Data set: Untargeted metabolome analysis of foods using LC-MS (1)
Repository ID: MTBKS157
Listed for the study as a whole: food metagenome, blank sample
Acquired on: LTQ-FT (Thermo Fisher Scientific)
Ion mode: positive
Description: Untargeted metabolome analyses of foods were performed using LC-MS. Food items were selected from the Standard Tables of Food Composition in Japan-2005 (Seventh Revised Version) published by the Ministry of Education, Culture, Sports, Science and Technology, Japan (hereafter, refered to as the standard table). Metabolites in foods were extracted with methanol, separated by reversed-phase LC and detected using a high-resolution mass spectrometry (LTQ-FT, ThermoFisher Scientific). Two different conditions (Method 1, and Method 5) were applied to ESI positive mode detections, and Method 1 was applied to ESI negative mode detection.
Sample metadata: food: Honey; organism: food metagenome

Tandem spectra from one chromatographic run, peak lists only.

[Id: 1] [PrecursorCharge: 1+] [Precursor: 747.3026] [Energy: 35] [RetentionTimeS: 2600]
MZ	Relative
282.8680	32
385.1962	100
529.1598	24
567.2076	11
585.4424	61
627.1652	34
656.8169	46
659.7659	12
703.5226	52
729.1096	67

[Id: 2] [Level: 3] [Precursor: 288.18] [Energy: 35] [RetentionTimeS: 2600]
MZ	Relative
214.1705	54
232.1779	100
259.2441	84

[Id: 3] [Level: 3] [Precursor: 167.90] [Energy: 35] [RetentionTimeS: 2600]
MZ	Relative
109.8938	100
123.8725	5
125.9177	51
127.0333	6
138.0812	13
139.9850	5
149.9739	56

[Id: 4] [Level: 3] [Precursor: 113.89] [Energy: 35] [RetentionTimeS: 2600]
MZ	Relative
95.8507	100

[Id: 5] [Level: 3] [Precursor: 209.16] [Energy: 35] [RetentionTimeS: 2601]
MZ	Relative
131.0207	6
145.0609	10
149.0689	16
163.0903	7
167.0529	11
190.9894	100

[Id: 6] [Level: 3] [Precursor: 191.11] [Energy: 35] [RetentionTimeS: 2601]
MZ	Relative
118.9199	19
131.0418	17
145.0934	82
147.1380	11
149.0831	90
162.9848	95
173.0546	100

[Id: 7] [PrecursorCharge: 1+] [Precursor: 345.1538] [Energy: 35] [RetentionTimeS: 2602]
MZ	Relative
136.9090	5
165.0694	32
182.9169	100
200.9247	22
278.1061	8
278.7668	13
291.0291	28
309.1140	27
327.1816	50

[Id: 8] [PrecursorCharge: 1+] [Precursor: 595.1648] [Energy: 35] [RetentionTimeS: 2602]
MZ	Relative
287.1682	100
288.2143	48
416.1267	13
448.7804	11
450.2892	10
475.4040	24
495.3545	9
506.3563	16
577.3831	23
578.3463	21

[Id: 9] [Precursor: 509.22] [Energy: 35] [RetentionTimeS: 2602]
MZ	Relative
311.2652	100
329.1544	13
347.1948	63
455.2651	8
473.3577	15
482.8353	6
490.3012	7
491.1052	97
499.8446	5
500.6852	5

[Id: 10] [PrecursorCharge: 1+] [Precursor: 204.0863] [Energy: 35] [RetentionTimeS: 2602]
MZ	Relative
95.8825	18
113.9724	66
125.9901	25
137.9475	33
143.9392	13
149.8664	8
155.9755	16
162.0196	5
167.8946	100
186.0724	37

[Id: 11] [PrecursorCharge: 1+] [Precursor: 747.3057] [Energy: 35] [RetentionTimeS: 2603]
MZ	Relative
385.2653	100
585.4271	13
627.3447	5
657.0034	25
667.2162	9
710.8446	5
729.2574	36
729.9328	26
730.6427	7

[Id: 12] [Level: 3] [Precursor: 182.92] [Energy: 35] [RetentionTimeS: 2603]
MZ	Relative
118.9162	8
137.1488	4
165.0289	100

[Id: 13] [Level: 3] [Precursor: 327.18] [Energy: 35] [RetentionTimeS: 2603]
MZ	Relative
126.9408	15
137.1453	25
146.9627	11
164.9668	37
183.0992	41
203.0860	6
225.1049	12
278.5225	7
291.2383	30
309.2466	100

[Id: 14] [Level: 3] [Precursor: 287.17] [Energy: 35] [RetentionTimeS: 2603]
MZ	Relative
86.2627	28
136.9392	100
153.1741	30

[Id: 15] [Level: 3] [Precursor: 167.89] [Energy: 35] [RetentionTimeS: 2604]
MZ	Relative
98.0924	6
109.9488	100
122.0552	10
124.0573	6
125.1793	5
125.9856	58
126.9406	15
137.8681	24
150.0161	70

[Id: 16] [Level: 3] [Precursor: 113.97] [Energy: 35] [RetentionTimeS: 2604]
MZ	Relative
95.9672	100

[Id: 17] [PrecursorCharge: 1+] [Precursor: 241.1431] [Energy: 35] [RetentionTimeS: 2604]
MZ	Relative
137.0211	59
153.0307	20
163.0314	26
167.0441	38
177.1075	44
179.0234	35
195.0764	42
197.1731	19
205.0726	47
223.1537	100

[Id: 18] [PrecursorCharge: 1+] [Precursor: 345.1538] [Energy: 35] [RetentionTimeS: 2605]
MZ	Relative
136.9637	7
155.0242	6
164.9824	26
182.9951	100
200.8710	17
278.7267	13
291.0766	16
309.1769	21
327.0702	50

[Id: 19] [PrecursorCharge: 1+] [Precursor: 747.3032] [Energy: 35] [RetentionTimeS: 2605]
MZ	Relative
241.1447	55
385.2324	100
421.0261	18
567.3577	15
569.7607	65
584.3795	29
585.3190	61
602.5379	78
627.0807	19
657.7222	51

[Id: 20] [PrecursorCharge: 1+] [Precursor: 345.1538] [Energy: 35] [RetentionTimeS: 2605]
MZ	Relative
138.0535	20
165.9633	28
182.8952	46
183.8424	80
201.0219	27
201.9044	20
291.9075	42
310.2229	28
327.2565	14
328.2768	100

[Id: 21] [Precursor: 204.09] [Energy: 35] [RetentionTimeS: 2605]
MZ	Relative
83.8937	4
95.8692	16
113.9495	62
126.0057	18
137.9008	28
143.8908	15
149.9814	9
155.9899	20
167.8980	100
186.0966	26

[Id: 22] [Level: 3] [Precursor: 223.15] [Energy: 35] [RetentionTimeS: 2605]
MZ	Relative
137.0684	9
149.0056	31
163.1413	49
165.0928	38
177.0959	45
178.9392	7
181.2052	7
187.0118	9
195.0176	18
205.1332	100

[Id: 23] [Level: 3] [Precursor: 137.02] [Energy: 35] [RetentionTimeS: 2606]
MZ	Relative
66.9596	6
78.9042	5
109.0700	100
121.8933	42

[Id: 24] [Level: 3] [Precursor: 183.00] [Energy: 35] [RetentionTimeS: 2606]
MZ	Relative
137.0925	12
146.9189	8
165.0334	100

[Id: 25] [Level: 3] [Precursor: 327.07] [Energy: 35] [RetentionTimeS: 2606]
MZ	Relative
93.1206	14
105.1120	22
137.0896	18
165.0447	36
173.2634	13
182.9890	70
227.2127	15
245.1215	14
309.2968	100
324.6669	15

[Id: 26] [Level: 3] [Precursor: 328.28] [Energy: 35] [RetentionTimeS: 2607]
MZ	Relative
126.8890	6
138.0563	5
164.9718	9
165.9340	17
184.0869	39
186.0305	8
250.5433	10
284.2526	4
310.1544	100

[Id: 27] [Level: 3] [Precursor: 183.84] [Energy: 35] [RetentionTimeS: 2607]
MZ	Relative
95.9650	6
118.9986	7
119.9661	5
137.8636	17
147.8036	11
165.0229	42
166.0989	100

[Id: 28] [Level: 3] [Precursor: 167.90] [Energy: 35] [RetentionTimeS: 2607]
MZ	Relative
69.7417	6
80.9054	8
97.0858	5
98.0342	6
109.9412	100
122.1034	5
126.0408	95
138.0858	30
140.0140	7
150.0519	74

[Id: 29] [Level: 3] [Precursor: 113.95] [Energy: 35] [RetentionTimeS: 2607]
MZ	Relative
95.9674	100

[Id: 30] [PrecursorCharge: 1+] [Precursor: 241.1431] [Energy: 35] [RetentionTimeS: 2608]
MZ	Relative
137.0647	70
153.0773	27
165.0550	21
167.0678	36
177.0529	42
178.9971	58
195.0013	60
197.0917	27
205.1333	62
223.1424	100

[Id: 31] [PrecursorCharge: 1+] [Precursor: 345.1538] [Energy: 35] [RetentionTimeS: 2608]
MZ	Relative
137.0453	7
164.9997	36
182.9723	100
200.9250	18
290.9996	15
308.6865	7
309.2996	17
326.6539	7
327.2739	56

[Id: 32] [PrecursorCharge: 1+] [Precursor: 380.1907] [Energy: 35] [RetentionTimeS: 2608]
MZ	Relative
200.8686	5
345.0831	100
362.8494	8

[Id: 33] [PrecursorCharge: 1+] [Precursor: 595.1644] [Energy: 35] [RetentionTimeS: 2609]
MZ	Relative
287.1818	100
395.2719	6
433.3278	5
449.2010	30
504.5931	8
511.3982	7
534.7590	7
559.1271	18
576.9937	29

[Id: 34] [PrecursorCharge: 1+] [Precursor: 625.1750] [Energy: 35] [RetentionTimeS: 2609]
MZ	Relative
317.1564	100
478.9899	24
606.2476	6
607.1663	6

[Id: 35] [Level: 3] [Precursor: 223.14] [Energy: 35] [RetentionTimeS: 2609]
MZ	Relative
110.7367	29
135.0868	16
137.1060	19
163.1674	72
165.0591	41
177.1531	84
178.9009	23
180.9968	22
195.0031	33
205.1861	100

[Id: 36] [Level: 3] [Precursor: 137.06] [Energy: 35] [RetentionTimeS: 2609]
MZ	Relative
94.7393	11
109.1214	100
119.0314	14
121.8516	13

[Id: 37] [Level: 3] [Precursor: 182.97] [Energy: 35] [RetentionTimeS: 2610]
MZ	Relative
118.9683	4
137.1024	16
146.9491	6
165.0319	100

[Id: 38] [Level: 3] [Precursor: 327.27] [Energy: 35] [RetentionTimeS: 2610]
MZ	Relative
98.7669	7
119.0236	16
126.9798	20
136.9617	15
155.1375	18
165.0995	55
182.9398	100
225.1273	18
250.8163	7
309.1295	90

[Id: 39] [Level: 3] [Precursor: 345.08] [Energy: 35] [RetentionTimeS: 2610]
MZ	Relative
144.7729	11
155.1984	20
164.9513	64
183.0431	90
200.7973	64
278.4262	50
291.0518	100
308.7043	18
309.3387	25
327.0782	67

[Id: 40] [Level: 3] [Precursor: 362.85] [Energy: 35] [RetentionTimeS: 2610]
MZ	Relative
210.2426	58
344.3347	84
345.4850	100

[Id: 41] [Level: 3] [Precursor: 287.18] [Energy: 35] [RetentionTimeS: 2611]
MZ	Relative
164.9917	56
212.9889	16
241.1799	100

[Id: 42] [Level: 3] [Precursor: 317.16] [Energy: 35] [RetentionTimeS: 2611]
MZ	Relative
110.5831	5
150.9765	8
233.2100	6
243.0334	5
257.0245	28
271.2787	6
285.0637	55
298.9617	18
302.1291	100

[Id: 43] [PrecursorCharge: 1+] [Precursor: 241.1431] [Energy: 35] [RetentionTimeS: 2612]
MZ	Relative
137.0583	86
153.0059	34
163.1163	19
167.0831	30
177.0801	35
179.0712	49
195.0334	65
197.0058	18
205.1023	50
223.1057	100

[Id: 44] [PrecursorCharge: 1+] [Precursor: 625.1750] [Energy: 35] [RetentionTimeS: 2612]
MZ	Relative
317.2440	100
479.0365	27
565.0798	4
607.2610	5

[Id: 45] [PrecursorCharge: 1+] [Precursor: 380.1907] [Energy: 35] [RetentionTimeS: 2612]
MZ	Relative
345.0957	100
362.2426	9
362.8943	8

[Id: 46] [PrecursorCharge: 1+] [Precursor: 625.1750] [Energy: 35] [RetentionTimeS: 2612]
MZ	Relative
317.1175	100
318.0594	39
426.3922	8
479.0492	15
480.2040	9
527.2876	9
566.3560	6
572.6111	7
608.4594	15
612.1223	8

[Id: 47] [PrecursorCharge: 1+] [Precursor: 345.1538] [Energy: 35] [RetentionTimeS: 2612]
MZ	Relative
165.0241	19
166.0458	15
182.8636	38
183.9381	52
200.8802	16
201.8929	17
279.7706	10
292.1539	9
310.0430	39
328.1335	100

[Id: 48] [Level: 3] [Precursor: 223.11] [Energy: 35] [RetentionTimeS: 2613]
MZ	Relative
149.0947	15
161.0147	14
163.1279	45
165.0365	24
177.0312	51
179.1414	17
181.2083	14
187.0701	26
195.0391	14
205.0864	100

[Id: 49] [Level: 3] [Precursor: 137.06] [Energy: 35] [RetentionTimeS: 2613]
MZ	Relative
109.0905	100

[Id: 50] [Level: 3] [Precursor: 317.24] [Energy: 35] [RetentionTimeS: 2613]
MZ	Relative
135.0515	5
164.9773	30
257.0734	17
271.3202	13
274.1152	7
285.0502	90
299.3388	8
302.1322	100

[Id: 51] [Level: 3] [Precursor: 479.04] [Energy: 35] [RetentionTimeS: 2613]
MZ	Relative
317.1186	87
341.4647	9
359.3491	51
383.1462	32
395.3556	22
397.1947	8
413.2758	29
443.2954	6
461.3166	100

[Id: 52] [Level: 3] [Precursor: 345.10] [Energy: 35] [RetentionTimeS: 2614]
MZ	Relative
126.8212	7
144.8073	13
155.1251	6
165.0972	9
182.9723	100
201.1281	5
278.3671	11
291.0203	64
308.9370	36
327.1997	89

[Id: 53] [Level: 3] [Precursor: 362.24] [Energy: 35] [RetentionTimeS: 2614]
MZ	Relative
212.3241	53
262.2283	80
317.9879	47
320.2107	100
334.3168	91

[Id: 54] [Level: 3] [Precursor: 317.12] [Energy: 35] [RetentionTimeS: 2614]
MZ	Relative
165.9883	10
205.9228	8
257.1691	19
271.1669	22
285.1415	48
285.8432	31
289.7642	8
299.3438	15
302.1486	100
303.2494	62

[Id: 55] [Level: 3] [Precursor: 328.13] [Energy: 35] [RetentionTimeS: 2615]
MZ	Relative
120.2681	17
126.9640	62
155.5031	35
165.0409	88
166.0396	24
182.8217	19
184.1338	68
246.2159	20
292.0865	22
310.2468	100

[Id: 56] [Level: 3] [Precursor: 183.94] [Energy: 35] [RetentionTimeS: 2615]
MZ	Relative
138.0164	13
140.0249	17
166.0520	100

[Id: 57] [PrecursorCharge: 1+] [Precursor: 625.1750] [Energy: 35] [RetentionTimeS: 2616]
MZ	Relative
317.1848	100
479.1307	28

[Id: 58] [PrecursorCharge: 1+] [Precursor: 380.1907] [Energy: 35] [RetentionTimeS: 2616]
MZ	Relative
345.1633	100
362.6938	23

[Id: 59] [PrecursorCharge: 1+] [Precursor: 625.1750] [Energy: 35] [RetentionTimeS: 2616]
MZ	Relative
317.0757	100
318.2099	72
417.1653	6
461.5567	7
462.3021	8
479.1787	26
480.3104	9
505.3392	4
607.4193	8
608.1691	15

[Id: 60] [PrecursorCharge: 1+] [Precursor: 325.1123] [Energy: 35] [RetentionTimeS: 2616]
MZ	Relative
144.9268	11
162.9665	4
252.9464	5
258.3181	8
268.1337	63
269.2172	47
271.0401	20
288.8068	100
307.1465	14
